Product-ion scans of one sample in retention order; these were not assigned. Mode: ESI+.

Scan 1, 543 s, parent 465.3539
30-100%: m/z 465.3567
5-30%: m/z 111.0803 / 140.9934 / 147.1179 / 163.1093 / 176.0138 / 190.1243 / 206.1523 / 221.1613 / 232.1382 / 242.9563 / 353.2257 / 460.2016 / 463.2753

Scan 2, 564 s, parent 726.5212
30-100%: m/z 685.4363 / 686.4347
5-30%: m/z 117.0917 / 175.1348 / 244.1660 / 685.5584 / 687.4470
0-5%: m/z 462.2888 / 485.1543 / 551.3153 / 663.4349 / 664.4686 / 673.3420 / 723.4347

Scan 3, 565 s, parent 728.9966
30-100%: m/z 685.4359 / 686.4395
5-30%: m/z 186.1266 / 233.1751 / 687.4395 / 688.4382 / 728.9931
0-5%: m/z 201.1282 / 215.1409 / 291.2173 / 418.2829 / 519.6284 / 685.5350 / 685.9802

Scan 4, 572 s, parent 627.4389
30-100%: m/z 223.0619 / 285.0038 / 299.0594 / 355.0690 / 356.0709 / 371.0987
5-30%: m/z 141.1325 / 149.0421 / 224.0651 / 226.0508 / 301.0589 / 357.0650 / 359.0283 / 361.0282

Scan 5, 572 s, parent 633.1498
30-100%: m/z 633.1530
5-30%: m/z 139.1114 / 148.0865 / 205.0862 / 211.0592 / 212.1668 / 213.0944 / 233.1753 / 357.0638 / 431.0812 / 572.3776 / 591.2850 / 631.3992 / 631.4745

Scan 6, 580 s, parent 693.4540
30-100%: m/z 523.4680 / 693.4536
5-30%: m/z 81.0699 / 190.9059 / 230.8401 / 282.8143 / 318.7830 / 383.1793 / 389.1877 / 437.2894 / 445.4584 / 505.3483 / 523.3594 / 691.4481

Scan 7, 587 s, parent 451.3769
30-100%: m/z 301.1395 / 413.2678
5-30%: m/z 107.0838 / 109.1010 / 149.0267 / 164.1070 / 164.9987 / 170.9995 / 179.1133 / 182.1430 / 184.8899 / 261.2160 / 414.2642 / 436.4141

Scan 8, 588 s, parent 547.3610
30-100%: m/z 157.0836 / 413.2661 / 414.2656
5-30%: m/z 135.9480 / 157.9487 / 189.0179 / 221.1320 / 301.1424 / 302.0644 / 383.3362 / 395.7343 / 413.3436 / 425.3060 / 545.3324

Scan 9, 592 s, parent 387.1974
30-100%: m/z 149.0227
5-30%: m/z 52.9808 / 113.1365 / 121.0283 / 161.0034 / 167.0344 / 168.8921 / 241.0972 / 324.3286 / 341.2017 / 385.2174 / 387.1998
0-5%: m/z 184.8840 / 385.2525

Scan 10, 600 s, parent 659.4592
30-100%: m/z 599.4347 / 659.4599
5-30%: m/z 117.0865 / 191.9485 / 223.1481 / 309.1461 / 334.1286 / 353.2052 / 465.3253 / 547.3345 / 577.4489 / 578.4591 / 600.4407 / 602.4348

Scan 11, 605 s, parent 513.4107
30-100%: m/z 513.4092
5-30%: m/z 84.0429 / 162.0570 / 176.0651 / 221.1342 / 256.1888 / 312.2961 / 363.7899 / 402.2093 / 423.3022 / 429.4925 / 445.8907 / 457.2891 / 511.3864

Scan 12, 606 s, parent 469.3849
30-100%: m/z 469.3842
0-5%: m/z 116.0518 / 121.1038 / 150.0034 / 163.1140 / 172.1108 / 187.1124 / 281.0951 / 353.2256 / 374.7237 / 409.2567 / 427.2431 / 429.3235 / 467.3457

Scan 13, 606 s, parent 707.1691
30-100%: m/z 301.0592 / 431.0905 / 707.1694
5-30%: m/z 87.0433 / 223.0638 / 225.0466 / 226.0328 / 284.8069 / 287.0052 / 299.0607 / 300.0634 / 357.0702 / 371.0921 / 434.0859

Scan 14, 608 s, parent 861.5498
30-100%: m/z 415.1749 / 471.2383 / 527.3000 / 528.2996 / 581.2375
5-30%: m/z 416.1784 / 472.2384 / 563.2254 / 564.2311 / 582.2375 / 584.3596 / 619.2866 / 675.3497 / 731.4171

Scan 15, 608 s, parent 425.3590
30-100%: m/z 425.3613
5-30%: m/z 193.1566
0-5%: m/z 184.8866 / 242.2931 / 251.1987 / 257.1028 / 262.7887 / 295.2304 / 301.7456 / 310.3249 / 367.1621 / 369.1111 / 379.2901 / 423.2572

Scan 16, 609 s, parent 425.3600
30-100%: m/z 425.3599
0-5%: m/z 82.0683 / 107.9721 / 112.1261 / 200.8886 / 245.0802 / 251.2085 / 264.8783 / 289.0165 / 319.3055 / 336.2961 / 357.1864 / 383.1799 / 417.8561

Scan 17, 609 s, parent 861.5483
30-100%: m/z 415.1743 / 471.2332 / 527.2983 / 528.3083 / 563.2296 / 581.2358 / 861.5448
5-30%: m/z 416.1779 / 473.2484 / 582.2356 / 620.2977 / 638.2977 / 731.4161 / 859.5714

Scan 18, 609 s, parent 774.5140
30-100%: m/z 774.5153
5-30%: m/z 175.1313 / 195.0029 / 229.1402 / 288.1665 / 334.1633 / 389.2458 / 714.4874 / 752.9807 / 771.0180 / 771.5314 / 772.0119 / 772.4811 / 772.5118

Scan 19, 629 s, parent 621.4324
30-100%: m/z 619.3719 / 621.4318
5-30%: m/z 138.0513 / 147.9147 / 157.0803 / 163.0763 / 208.8901 / 209.1545 / 242.2442 / 283.2631 / 372.9680 / 451.3148 / 477.9787 / 515.4140

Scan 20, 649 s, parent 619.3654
30-100%: m/z 619.3653
5-30%: m/z 132.1136 / 162.0471 / 163.0000 / 176.0585 / 206.9207 / 216.9157 / 218.9200 / 326.3131 / 343.2436 / 453.9834 / 573.3689 / 613.4235 / 616.5780

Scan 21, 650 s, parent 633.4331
30-100%: m/z 521.3058 / 631.3917 / 633.4354
5-30%: m/z 154.0797 / 190.8977 / 239.0642 / 284.8160 / 299.0032 / 387.2372 / 387.8125 / 409.1905 / 457.3564 / 524.3173 / 612.0999

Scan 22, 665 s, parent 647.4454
30-100%: m/z 647.4461
5-30%: m/z 149.0639 / 165.1006 / 190.1324 / 203.1150 / 211.0666 / 213.0805 / 229.0772 / 263.8083 / 350.1532 / 475.3000 / 591.3664 / 615.3854 / 645.4872

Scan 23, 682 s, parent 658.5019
30-100%: m/z 656.4889 / 658.5005
5-30%: m/z 189.0511 / 216.9220 / 225.0765 / 226.9506 / 317.1775 / 340.0247 / 371.0658 / 479.3264 / 544.1830 / 544.3623 / 546.4391 / 547.3865

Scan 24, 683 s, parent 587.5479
30-100%: m/z 587.5480
5-30%: m/z 158.9657 / 162.0523 / 162.9976 / 190.9036 / 193.1736 / 209.1085 / 216.9205 / 226.9502 / 264.9884 / 316.0742 / 584.7192 / 585.4710 / 585.5154

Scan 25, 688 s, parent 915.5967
30-100%: m/z 915.5987
5-30%: m/z 87.0431 / 110.0263 / 238.8853 / 299.1020 / 307.1942 / 467.2027 / 562.9830 / 568.9893 / 575.9527 / 645.3602 / 773.0088 / 911.6037 / 913.5768

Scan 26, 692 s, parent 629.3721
30-100%: m/z 629.3704
5-30%: m/z 90.9751 / 203.1317 / 209.2057 / 218.9192 / 223.9782 / 229.0074 / 268.9858 / 409.7635 / 466.1731 / 520.3846 / 586.8782 / 590.6986 / 626.9185

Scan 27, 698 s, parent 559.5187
30-100%: m/z 559.5209
5-30%: m/z 90.9769 / 118.0895 / 120.0004 / 123.0420 / 148.9301 / 216.9299 / 230.8718 / 247.0897 / 254.9954 / 295.9637 / 331.2891 / 387.9753 / 457.2826

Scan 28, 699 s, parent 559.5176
30-100%: m/z 559.5150
5-30%: m/z 116.1251 / 127.0698 / 135.0047 / 177.1103 / 226.9491 / 258.1057 / 284.0101 / 357.1722 / 358.2362 / 456.8182 / 473.3143 / 478.9969 / 554.8279

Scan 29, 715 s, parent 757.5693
30-100%: m/z 757.5652
5-30%: m/z 87.0544 / 214.1485 / 216.9204 / 226.9502 / 342.2161 / 398.9584 / 409.7674 / 422.9789 / 431.2594 / 446.8018 / 475.2865 / 601.4390 / 645.4803

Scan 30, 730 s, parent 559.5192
30-100%: m/z 559.5201
5-30%: m/z 158.9585 / 162.0482 / 200.9569 / 216.9255 / 226.9522 / 254.2876 / 263.1832 / 271.2421 / 320.9854 / 336.1950 / 355.1391 / 435.0370 / 536.3528

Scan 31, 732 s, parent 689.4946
30-100%: m/z 689.4899
5-30%: m/z 89.0619 / 133.0797 / 175.0341 / 216.9230 / 226.9493 / 294.1595 / 311.9351 / 336.8178 / 427.7813 / 577.3632 / 644.4269 / 686.4315 / 687.5627

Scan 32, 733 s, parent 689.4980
30-100%: m/z 689.4969
5-30%: m/z 158.9649 / 200.1202 / 200.9535 / 218.9200 / 227.0236 / 336.9964 / 465.2440 / 507.3578 / 577.3732 / 632.0469 / 663.4540 / 686.4570 / 687.5345

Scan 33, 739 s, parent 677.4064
30-100%: m/z 677.4102
5-30%: m/z 98.9203 / 133.0842 / 135.0037 / 172.9807 / 173.1114 / 176.0683 / 216.9242 / 247.1949 / 425.1332 / 450.5042 / 589.8932 / 675.4384 / 675.5567

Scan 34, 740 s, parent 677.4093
30-100%: m/z 675.5551 / 677.4086
5-30%: m/z 158.9601 / 176.0645 / 204.9872 / 275.9840 / 302.0892 / 369.0024 / 371.1593 / 441.9936 / 482.4236 / 483.3759 / 551.3520 / 606.5383

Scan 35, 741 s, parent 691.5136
30-100%: m/z 689.4955 / 691.5140
5-30%: m/z 186.9015 / 226.0012 / 339.3667 / 353.8033 / 399.9860 / 418.9517 / 445.2764 / 495.2931 / 556.9803 / 577.3740 / 579.3841 / 580.3942

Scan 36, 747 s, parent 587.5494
30-100%: m/z 587.5498
5-30%: m/z 106.9645 / 135.0755 / 135.9386 / 176.0628 / 199.1289 / 200.9480 / 226.9512 / 226.9789 / 379.2175 / 453.9669 / 455.1070 / 517.3522 / 585.4564

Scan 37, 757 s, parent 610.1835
30-100%: m/z 221.0811 / 355.0671 / 356.0703
5-30%: m/z 149.0435 / 239.0930 / 281.0510 / 282.2851 / 285.0081 / 299.0617 / 301.0617 / 357.0701 / 373.0758 / 415.0357 / 419.9919

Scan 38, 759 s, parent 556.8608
30-100%: m/z 169.8963 / 175.0367 / 211.9641 / 216.9181 / 218.9201 / 218.9672 / 226.9489 / 308.0045 / 324.9035 / 352.7969 / 352.8977 / 420.8811 / 493.1171 / 515.0710

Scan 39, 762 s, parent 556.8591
30-100%: m/z 158.9640 / 177.1147 / 200.9782 / 216.9177 / 226.9493 / 242.8439 / 283.2687 / 296.9026 / 352.0828 / 553.6316 / 553.8467 / 554.3589 / 554.4243 / 554.8751

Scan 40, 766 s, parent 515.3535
30-100%: m/z 176.0628 / 515.3530
5-30%: m/z 89.0394 / 100.1062 / 115.0201 / 158.9662 / 175.0353 / 194.1197 / 240.0770 / 243.9490 / 411.2671 / 469.3187 / 485.7902 / 513.4078

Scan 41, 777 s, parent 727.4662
30-100%: m/z 685.4351 / 686.4359
5-30%: m/z 687.4413 / 727.4620
0-5%: m/z 177.1178 / 229.1431 / 284.9650 / 293.1951 / 451.7791 / 463.9917 / 560.9023 / 577.5829 / 658.2871 / 686.5284

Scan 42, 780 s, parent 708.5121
30-100%: m/z 495.2646 / 551.3273 / 552.3325 / 607.3900 / 608.3911 / 663.4515 / 664.4557
5-30%: m/z 226.9509 / 439.2083 / 495.3258 / 496.2678 / 553.3295 / 609.3951 / 665.4598

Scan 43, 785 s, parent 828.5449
30-100%: m/z 165.1138 / 166.0971
5-30%: m/z 124.0826 / 139.1234 / 163.1350 / 167.0951 / 167.1159 / 216.9221 / 234.1785 / 284.2649 / 421.0615 / 664.4490 / 685.4274 / 686.4509

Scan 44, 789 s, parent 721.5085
30-100%: m/z 685.4364
5-30%: m/z 158.9653 / 175.0316 / 184.8965 / 195.0036 / 226.9501 / 244.9718 / 273.1780 / 294.9429 / 311.8371 / 524.4714 / 607.3965 / 663.4622 / 686.4428

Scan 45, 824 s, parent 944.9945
30-100%: m/z 177.0093 / 335.9206 / 457.3356 / 706.2961 / 731.0283 / 760.7904 / 799.2748 / 804.9557 / 810.8321 / 832.7549 / 838.5303 / 923.0081 / 925.2259 / 944.9998

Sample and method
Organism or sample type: Staphylococcus aureus
Acquired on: maXis
Preparation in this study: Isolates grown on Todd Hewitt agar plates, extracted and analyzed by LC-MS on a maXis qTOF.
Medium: Todd Hewitt agar
Material: clinical isolate from cystic fibrosis patient
Data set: CF Strains Todd Hewitt Agar
Tags: Cystic fibrosis, bacterial isolates
MassIVE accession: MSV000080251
